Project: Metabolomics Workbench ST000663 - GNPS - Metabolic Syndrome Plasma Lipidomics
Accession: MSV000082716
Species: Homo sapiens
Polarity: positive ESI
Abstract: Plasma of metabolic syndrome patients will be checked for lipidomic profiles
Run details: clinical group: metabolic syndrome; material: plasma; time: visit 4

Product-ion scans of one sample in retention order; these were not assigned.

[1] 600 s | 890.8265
m/z (Th) | INTENSITY
88.1132 | 6
102.1289 | 5
573.4820 | 3
575.4969 | 3
576.5059 | 5
577.5156 | 40
578.5202 | 100
579.5242 | 99
591.4877 | 4
603.5299 | 3
616.5010 | 4
617.5073 | 5
855.7330 | 3
873.7402 | 37

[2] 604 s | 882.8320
m/z (Th) | INTENSITY
197.0796 | 9
287.2379 | 8
535.4699 | 6
561.4866 | 100
563.5023 | 32
583.4677 | 7
585.4853 | 23
587.5005 | 10
597.4873 | 12
611.5026 | 7
623.5006 | 29
625.5111 | 7
864.8151 | 23
865.7170 | 54

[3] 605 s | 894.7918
m/z (Th) | INTENSITY
293.2271 | 4
311.2392 | 8
313.2742 | 5
547.4674 | 7
549.4870 | 100
573.4858 | 18
575.5021 | 33
595.4709 | 10
597.4862 | 9
599.5026 | 6
621.4858 | 33
623.5013 | 20
649.5167 | 9
877.7238 | 28

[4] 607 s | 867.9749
m/z (Th) | INTENSITY
88.1131 | 100
89.1165 | 26
116.1449 | 12
535.4668 | 15
537.4865 | 15
550.4849 | 15
553.5134 | 16
561.4899 | 26
573.4778 | 11
578.5179 | 65
579.5252 | 88
580.5236 | 47
587.4908 | 13
594.5124 | 10

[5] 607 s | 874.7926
m/z (Th) | INTENSITY
573.4764 | 13
574.4850 | 23
575.4949 | 46
576.4977 | 76
577.5060 | 85
578.5094 | 38
579.5171 | 39
599.4926 | 24
600.4971 | 59
601.4984 | 47
602.5125 | 12
787.6121 | 14
856.7269 | 26
857.7339 | 100

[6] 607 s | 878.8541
m/z (Th) | INTENSITY
60.0833 | 2
102.1291 | 100
567.5296 | 1
575.4937 | 1
577.5026 | 2
861.7128 | 1
875.9888 | 1

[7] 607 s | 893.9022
m/z (Th) | INTENSITY
88.1133 | 100
89.1170 | 26
116.1422 | 48
577.5032 | 14
578.5126 | 19
605.5231 | 24
606.5374 | 21
619.5063 | 18
806.5573 | 16
828.6575 | 39
876.7104 | 12
876.7697 | 12
876.8279 | 17
878.7265 | 12

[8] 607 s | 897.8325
m/z (Th) | INTENSITY
261.2214 | 7
574.4879 | 9
576.5035 | 11
597.4853 | 43
598.4885 | 70
599.5002 | 68
600.5025 | 98
601.5163 | 47
602.5188 | 76
624.5041 | 13
626.5201 | 9
862.7314 | 14
880.7413 | 100
894.8777 | 6

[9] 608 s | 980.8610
m/z (Th) | INTENSITY
60.0841 | 1
102.1286 | 41
291.2336 | 2
430.3935 | 1
599.4911 | 1
601.5179 | 2
647.5038 | 1
649.5150 | 1
655.4877 | 3
794.7299 | 1
825.6977 | 1
945.8057 | 1
963.7220 | 16
980.8575 | 100

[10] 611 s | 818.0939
m/z (Th) | INTENSITY
184.0697 | 19
184.0852 | 5
185.0781 | 13
252.2683 | 43
490.4999 | 13
518.5298 | 100
518.5619 | 13
520.5386 | 22
520.5676 | 9
782.6891 | 21
800.7654 | 27
800.7955 | 38

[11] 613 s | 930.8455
m/z (Th) | INTENSITY
60.0836 | 1
102.1288 | 59
930.8404 | 100

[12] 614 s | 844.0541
m/z (Th) | INTENSITY
184.0706 | 17
509.4495 | 29
544.5538 | 100
546.5591 | 15
598.5076 | 10
828.6845 | 19

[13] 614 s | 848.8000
m/z (Th) | INTENSITY
548.4725 | 31
549.4809 | 52
550.4893 | 69
551.4919 | 75
552.5035 | 19
553.5067 | 20
573.4844 | 23
574.4885 | 77
575.4937 | 100
576.5041 | 51
577.5070 | 60
602.5187 | 25
603.5226 | 32
831.7285 | 30

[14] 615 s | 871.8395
m/z (Th) | INTENSITY
313.2679 | 32
523.4729 | 47
524.4760 | 66
549.4901 | 46
550.4878 | 49
551.4965 | 60
552.5038 | 87
573.4861 | 33
575.5005 | 100
597.4805 | 36
598.4869 | 96
599.4985 | 71
854.7268 | 46
855.7383 | 48

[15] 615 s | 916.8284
m/z (Th) | INTENSITY
59.0640 | 1
88.1136 | 24
339.2876 | 1
575.5061 | 1
601.5189 | 1
603.5305 | 7
605.5485 | 40
615.4971 | 1
617.5139 | 1
856.7239 | 1
899.7692 | 8
916.8190 | 100

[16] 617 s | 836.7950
m/z (Th) | INTENSITY
536.4733 | 36
537.4817 | 63
538.4908 | 76
539.4907 | 66
550.4893 | 24
551.4877 | 30
561.4840 | 20
562.4890 | 81
563.4915 | 93
564.5027 | 33
565.5067 | 36
576.5035 | 73
577.5062 | 100
591.5215 | 22

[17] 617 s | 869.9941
m/z (Th) | INTENSITY
88.1140 | 11
89.1175 | 6
184.0705 | 13
525.4609 | 7
543.4822 | 11
579.5341 | 7
580.5164 | 19
599.5137 | 30
617.5043 | 12
782.5330 | 9
782.5679 | 100
855.7333 | 18

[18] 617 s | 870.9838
m/z (Th) | INTENSITY
233.1890 | 24
313.2735 | 31
523.4790 | 34
549.4903 | 59
551.4962 | 24
551.5144 | 24
571.4689 | 36
573.4884 | 100
575.5035 | 68
597.4806 | 96
599.4922 | 42
603.5326 | 38
783.5587 | 22
853.7232 | 89

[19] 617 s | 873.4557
m/z (Th) | INTENSITY
263.2364 | 4
573.4849 | 36
574.4875 | 9
575.4993 | 100
576.5039 | 25
577.5147 | 33
578.5194 | 8
599.4995 | 84
600.5038 | 22
601.5142 | 15
602.5182 | 4
837.7244 | 4
855.7382 | 26
856.7408 | 13

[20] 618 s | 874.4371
m/z (Th) | INTENSITY
263.2363 | 3
573.4845 | 17
574.4888 | 34
575.5004 | 54
576.5049 | 100
577.5123 | 26
578.5198 | 33
599.5005 | 36
600.5046 | 84
601.5111 | 15
602.5188 | 15
838.7305 | 6
856.7426 | 39
857.7467 | 8

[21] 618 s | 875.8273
m/z (Th) | INTENSITY
574.4890 | 19
575.4955 | 49
576.5014 | 78
577.5081 | 100
578.5131 | 88
579.5228 | 38
580.5251 | 24
600.5038 | 40
601.5083 | 80
602.5125 | 76
603.5237 | 13
604.5236 | 12
840.7369 | 9
858.7493 | 75

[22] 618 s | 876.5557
m/z (Th) | INTENSITY
574.4885 | 17
575.4871 | 37
576.4996 | 66
577.5065 | 88
578.5114 | 100
579.5189 | 38
580.5260 | 24
600.4940 | 14
600.5103 | 15
601.5032 | 71
602.5118 | 67
603.5167 | 20
604.5234 | 20
858.7492 | 50

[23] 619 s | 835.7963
m/z (Th) | INTENSITY
535.4686 | 21
536.4741 | 35
537.4852 | 47
538.4891 | 85
550.4868 | 20
561.4849 | 50
562.4894 | 100
563.5018 | 15
564.5038 | 32
575.5012 | 40
576.5053 | 81
577.5167 | 15
578.5200 | 37
590.5198 | 17

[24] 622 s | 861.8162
m/z (Th) | INTENSITY
561.4833 | 39
562.4882 | 73
563.5016 | 60
564.5049 | 100
574.4886 | 18
575.5007 | 32
576.5040 | 57
587.5012 | 32
588.5041 | 74
590.5239 | 18
601.5143 | 27
602.5198 | 66
604.5334 | 27
844.7419 | 31

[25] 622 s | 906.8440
m/z (Th) | INTENSITY
60.0846 | 1
102.1290 | 54
577.5156 | 2
578.5051 | 1
603.5419 | 1
624.4943 | 1
626.6017 | 1
906.8401 | 100

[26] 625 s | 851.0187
m/z (Th) | INTENSITY
549.4856 | 14
550.4901 | 38
551.4954 | 52
552.5051 | 49
553.5082 | 49
575.5022 | 29
576.5052 | 86
577.5084 | 100
578.5208 | 25
579.5240 | 28
604.5372 | 8
605.5403 | 12
833.7465 | 6
848.0361 | 3

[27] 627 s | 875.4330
m/z (Th) | INTENSITY
263.2370 | 4
265.2524 | 3
313.2730 | 2
573.4841 | 2
575.4993 | 93
576.5043 | 12
577.5142 | 90
578.5205 | 10
601.5142 | 100
602.5214 | 13
603.5305 | 9
839.7422 | 2
857.7550 | 12
858.7560 | 2

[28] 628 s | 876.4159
m/z (Th) | INTENSITY
263.2362 | 3
265.2521 | 2
574.4884 | 2
575.5002 | 47
576.5035 | 89
577.5147 | 48
578.5178 | 82
579.5222 | 6
601.5160 | 45
602.5187 | 100
603.5255 | 10
604.5333 | 7
840.7450 | 3
858.7570 | 14

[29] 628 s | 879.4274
m/z (Th) | INTENSITY
575.5038 | 19
576.5054 | 39
577.5093 | 73
578.5147 | 100
579.5208 | 98
580.5253 | 65
581.5263 | 40
601.5171 | 13
602.5238 | 35
603.5229 | 57
604.5255 | 78
605.5295 | 60
623.4964 | 7
861.7722 | 19

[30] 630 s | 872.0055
m/z (Th) | INTENSITY
184.0718 | 16
572.5743 | 60
574.4928 | 18
574.5904 | 80
575.4997 | 14
576.5072 | 21
589.5179 | 20
597.4886 | 13
598.4922 | 28
599.5140 | 16
601.5170 | 23
784.5759 | 100
854.7303 | 32
854.8315 | 35

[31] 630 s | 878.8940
m/z (Th) | INTENSITY
575.4984 | 8
576.5039 | 27
577.5090 | 64
578.5123 | 95
579.5190 | 100
580.5271 | 69
581.5303 | 45
602.5198 | 20
603.5236 | 58
604.5248 | 91
605.5302 | 66
606.5413 | 8
607.5474 | 6
861.7677 | 24

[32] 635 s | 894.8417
m/z (Th) | INTENSITY
59.0631 | 1
88.1133 | 26
552.5091 | 1
577.5260 | 2
578.5195 | 2
579.5449 | 1
612.5117 | 1
624.4980 | 1
829.6470 | 1
859.6766 | 2
859.7446 | 1
877.7153 | 1
877.7408 | 1
894.8373 | 100

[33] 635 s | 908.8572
m/z (Th) | INTENSITY
74.0985 | 2
102.1282 | 31
561.5099 | 2
577.5076 | 2
579.5274 | 2
587.5339 | 1
604.5347 | 2
611.5306 | 1
623.4897 | 1
626.5294 | 2
628.6603 | 2
891.7546 | 1
894.7706 | 1
908.8618 | 100

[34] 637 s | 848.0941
m/z (Th) | INTENSITY
264.2436 | 14
549.4786 | 20
550.4755 | 59
551.4968 | 39
574.4866 | 76
574.5801 | 15
575.5014 | 20
576.5040 | 10
577.5160 | 50
760.5849 | 100
830.6859 | 30
830.7429 | 12
830.7937 | 18
830.8282 | 24

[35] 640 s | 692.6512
m/z (Th) | INTENSITY
135.1175 | 2
147.1161 | 3
148.1193 | 1
161.1327 | 3
162.1348 | 2
175.1470 | 2
234.2299 | 1
243.2102 | 2
244.2141 | 2
259.2404 | 1
369.3501 | 44
370.3538 | 100
371.3571 | 61
675.5936 | 2

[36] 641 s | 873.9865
m/z (Th) | INTENSITY
574.4943 | 40
574.5876 | 64
575.4973 | 54
576.4970 | 100
577.5215 | 14
578.5142 | 37
599.4943 | 27
600.5016 | 63
600.6160 | 19
602.5186 | 21
786.5920 | 58
856.7146 | 18
856.7393 | 18
856.8447 | 14

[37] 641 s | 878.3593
m/z (Th) | INTENSITY
265.2519 | 2
266.2548 | 1
575.5006 | 9
576.5045 | 16
577.5159 | 52
578.5195 | 100
579.5282 | 10
580.5349 | 15
603.5315 | 33
604.5352 | 74
605.5405 | 3
606.5495 | 2
860.7717 | 4
874.9804 | 1

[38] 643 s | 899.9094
m/z (Th) | INTENSITY
233.2291 | 3
578.4894 | 16
599.5107 | 11
600.4979 | 28
600.5339 | 28
600.5893 | 11
600.6395 | 17
601.4941 | 6
602.5204 | 100
604.5335 | 17
812.6146 | 32
882.7578 | 27

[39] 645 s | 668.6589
m/z (Th) | INTENSITY
135.1161 | 2
147.1161 | 3
148.1195 | 2
149.1316 | 1
161.1321 | 3
162.1355 | 2
175.1480 | 1
243.2094 | 2
244.2133 | 2
259.2397 | 2
288.2746 | 1
369.3502 | 40
370.3539 | 100
371.3571 | 69

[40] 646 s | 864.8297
m/z (Th) | INTENSITY
239.2363 | 1
265.2521 | 1
313.2738 | 1
551.5001 | 11
563.4987 | 24
565.5151 | 88
577.5142 | 70
579.5295 | 14
591.5309 | 100
593.5499 | 3
605.5460 | 13
847.7726 | 2

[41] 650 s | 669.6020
m/z (Th) | INTENSITY
135.1181 | 4
147.1142 | 4
151.1520 | 3
161.1312 | 7
162.1349 | 3
165.1649 | 4
176.1497 | 4
259.2396 | 4
369.3519 | 27
370.3531 | 100
371.3572 | 94
372.3609 | 47
372.3900 | 6
652.6063 | 3

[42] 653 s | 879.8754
m/z (Th) | INTENSITY
239.2365 | 1
265.2531 | 2
551.4993 | 1
552.5072 | 2
577.5172 | 52
578.5206 | 90
579.5322 | 53
580.5353 | 87
605.5482 | 51
606.5518 | 100
607.5651 | 1
608.5660 | 2
862.7860 | 3
876.9804 | 2

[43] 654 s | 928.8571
m/z (Th) | INTENSITY
203.1784 | 9
269.2259 | 11
287.2371 | 12
341.3053 | 11
575.5026 | 9
603.5283 | 9
605.5420 | 4
607.5639 | 100
627.5320 | 63
629.5446 | 16
631.5795 | 8
655.5554 | 9
911.8032 | 15
911.8333 | 6

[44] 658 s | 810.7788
m/z (Th) | INTENSITY
184.0720 | 31
321.2097 | 6
339.2253 | 8
369.3477 | 25
370.3545 | 28
381.2300 | 8
537.5207 | 100
551.4960 | 24
565.5632 | 5
750.5796 | 54
768.5649 | 7
768.6040 | 10
793.7488 | 7
810.7729 | 8

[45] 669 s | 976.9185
m/z (Th) | INTENSITY
59.0634 | 1
88.1133 | 12
100.1119 | 1
369.3504 | 1
577.5222 | 1
674.6204 | 1
677.6155 | 1
911.4800 | 2
941.6125 | 1
941.7126 | 1
959.7784 | 1
959.9074 | 1
973.8010 | 1
976.9167 | 100

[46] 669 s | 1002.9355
m/z (Th) | INTENSITY
88.1132 | 13
577.5205 | 1
604.5228 | 1
689.6482 | 1
704.6571 | 1
961.8047 | 4
984.9874 | 1
985.8769 | 1
990.8383 | 1
1002.9330 | 100

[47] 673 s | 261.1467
m/z (Th) | INTENSITY
56.9653 | 12
98.9759 | 100
99.9805 | 22
135.0000 | 12
140.0047 | 9
141.0044 | 26
158.9959 | 21
159.9964 | 3
160.0388 | 13
177.0057 | 18
201.0675 | 11
220.0499 | 8

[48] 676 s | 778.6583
m/z (Th) | INTENSITY
116.1453 | 6
209.0127 | 4
221.0478 | 11
237.0403 | 7
473.3297 | 9
479.2986 | 4
489.3280 | 5
491.3359 | 4
507.3297 | 3
743.6215 | 85
743.6755 | 3
760.6519 | 3
761.6284 | 38
778.6554 | 100

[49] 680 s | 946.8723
m/z (Th) | INTENSITY
88.1118 | 2
369.3505 | 2
551.5019 | 2
575.5001 | 3
577.5155 | 11
579.5251 | 2
605.5486 | 5
645.5870 | 3
647.5934 | 11
649.5950 | 16
651.5900 | 2
673.6095 | 10
675.6309 | 3
946.8678 | 100

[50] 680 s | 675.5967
m/z (Th) | INTENSITY
184.0692 | 2
307.2919 | 4
675.5980 | 100

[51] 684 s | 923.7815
m/z (Th) | INTENSITY
538.4957 | 7
551.5016 | 9
552.5095 | 15
566.5127 | 9
579.5219 | 7
580.5255 | 7
580.5422 | 9
621.5889 | 8
622.5851 | 30
636.6027 | 24
649.6136 | 25
650.6140 | 60
664.6229 | 9
923.7946 | 100

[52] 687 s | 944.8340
m/z (Th) | INTENSITY
88.1134 | 2
369.3483 | 11
535.4439 | 2
551.5009 | 2
577.5103 | 3
603.5243 | 2
623.5721 | 25
645.5544 | 4
645.6125 | 16
647.5724 | 55
649.5883 | 4
671.6170 | 7
927.8281 | 5
944.8425 | 100

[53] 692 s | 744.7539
m/z (Th) | INTENSITY
83.0861 | 7
125.1347 | 7
139.1447 | 8
184.0720 | 66
429.0971 | 5
447.4888 | 56
473.5355 | 5
543.5744 | 16
603.5243 | 55
603.5651 | 16
727.5532 | 30
727.7054 | 12
727.7213 | 95
744.7562 | 100

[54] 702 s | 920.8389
m/z (Th) | INTENSITY
367.3319 | 4
369.3485 | 8
473.4377 | 1
487.4504 | 1
541.4996 | 1
577.5192 | 1
621.5544 | 2
623.5730 | 100
647.5742 | 13
647.6431 | 2
649.5861 | 1
903.7950 | 1
903.8330 | 1
920.8399 | 69

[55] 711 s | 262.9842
m/z (Th) | INTENSITY
83.0014 | 18
101.0084 | 24
101.9505 | 44
104.9945 | 69
119.9652 | 9
143.0219 | 17
143.0520 | 31
161.9995 | 5
162.0058 | 14
162.0115 | 5
203.0771 | 24
203.1140 | 8
220.9658 | 13
262.9818 | 100

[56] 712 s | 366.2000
m/z (Th) | INTENSITY
88.1134 | 39
139.1124 | 2
149.0224 | 2
201.0444 | 16
277.2152 | 4
278.2112 | 2
279.0475 | 1
279.0927 | 100
295.2256 | 4
313.2331 | 2
366.1963 | 18

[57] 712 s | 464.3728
m/z (Th) | INTENSITY
74.0982 | 97
88.1148 | 25
149.0245 | 28
149.0471 | 22
223.0683 | 12
341.0201 | 25
343.0092 | 33
429.1006 | 18
431.0888 | 60
435.3220 | 12
447.1023 | 29
447.1248 | 33
447.3376 | 26
464.3666 | 100

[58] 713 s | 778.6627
m/z (Th) | INTENSITY
116.1436 | 3
209.0083 | 3
221.0456 | 8
225.0011 | 2
237.0416 | 8
239.0576 | 3
255.0498 | 3
473.3258 | 13
489.3145 | 4
491.3423 | 18
731.5829 | 8
743.6195 | 100
761.6255 | 27
778.6517 | 70

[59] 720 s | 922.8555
m/z (Th) | INTENSITY
367.3339 | 5
369.3480 | 9
532.4539 | 2
567.5179 | 2
577.5110 | 3
621.5542 | 4
623.5734 | 100
625.5216 | 3
649.5103 | 3
649.5862 | 50
651.6083 | 6
862.5633 | 4
905.8188 | 3
922.8528 | 95

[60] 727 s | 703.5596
m/z (Th) | INTENSITY
184.0729 | 8
247.1302 | 4
317.2077 | 3
335.2200 | 7
355.0672 | 1
372.0993 | 1
563.4437 | 3
614.4662 | 5
615.4721 | 25
617.4659 | 1
632.4767 | 3
685.5494 | 12
686.5571 | 3
703.5628 | 100
